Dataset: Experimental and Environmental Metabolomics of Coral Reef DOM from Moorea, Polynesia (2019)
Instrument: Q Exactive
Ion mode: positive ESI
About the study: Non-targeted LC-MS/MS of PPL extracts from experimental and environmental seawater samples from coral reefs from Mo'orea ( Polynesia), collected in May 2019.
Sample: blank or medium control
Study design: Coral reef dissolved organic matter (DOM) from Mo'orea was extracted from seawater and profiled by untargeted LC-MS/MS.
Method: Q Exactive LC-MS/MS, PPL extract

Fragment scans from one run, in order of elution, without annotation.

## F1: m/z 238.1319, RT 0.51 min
(83.061 307)
(97.076 272)
(99.055 260)
(113.071 271)
(125.071 266)
(166.098 284)
(193.110 317)
(194.092 335)
(221.103 351)
(238.129 999)

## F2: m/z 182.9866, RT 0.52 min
(83.060 23)
(90.948 65)
(113.964 999)
(123.080 22)
(131.974 278)
(138.066 27)
(139.087 30)
(141.959 225)
(159.969 166)
(166.098 24)

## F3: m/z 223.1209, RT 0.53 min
(83.061 999)
(97.076 625)
(111.055 670)
(124.087 651)
(125.071 727)
(152.082 733)
(163.112 637)
(178.097 736)
(179.093 812)
(196.107 870)

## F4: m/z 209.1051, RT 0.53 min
(83.061 392)
(97.076 339)
(125.071 257)
(139.087 333)
(150.103 239)
(164.082 311)
(167.093 328)
(182.092 383)
(182.129 378)
(209.102 999)

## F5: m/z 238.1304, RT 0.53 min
(83.061 342)
(97.076 272)
(111.055 239)
(126.066 256)
(167.093 260)
(193.110 326)
(194.092 300)
(194.130 265)
(221.103 233)
(238.130 999)

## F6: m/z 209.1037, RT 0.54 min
(83.061 323)
(125.071 288)
(139.086 290)
(149.096 273)
(150.102 256)
(164.119 257)
(167.093 352)
(182.092 329)
(182.129 278)
(209.102 999)

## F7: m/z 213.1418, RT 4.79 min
(82.945 13)
(113.016 16)
(129.048 179)
(131.027 48)
(145.043 300)
(147.022 32)
(179.100 60)
(195.131 173)
(197.111 95)
(213.142 999)

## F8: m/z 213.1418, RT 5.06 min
(95.016 12)
(113.017 15)
(129.048 176)
(131.027 45)
(145.043 299)
(147.022 25)
(179.100 61)
(195.131 178)
(197.110 93)
(213.142 999)

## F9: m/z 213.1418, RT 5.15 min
(88.076 12)
(113.017 12)
(129.048 167)
(131.027 49)
(145.043 301)
(147.022 25)
(179.100 59)
(195.131 178)
(197.111 83)
(213.142 999)

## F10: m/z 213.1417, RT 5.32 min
(88.076 11)
(113.017 11)
(129.048 164)
(131.027 51)
(145.043 303)
(147.022 29)
(179.100 58)
(195.131 183)
(197.111 94)
(213.142 999)

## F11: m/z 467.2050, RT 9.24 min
(198.965 368)
(242.955 139)
(311.090 219)
(341.267 31)
(342.269 170)
(355.080 290)
(467.205 999)

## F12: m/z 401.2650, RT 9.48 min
(137.009 13)
(153.004 98)
(155.019 41)
(171.014 261)
(221.103 34)
(223.118 17)
(239.113 119)
(307.213 35)
(383.255 65)
(401.266 999)
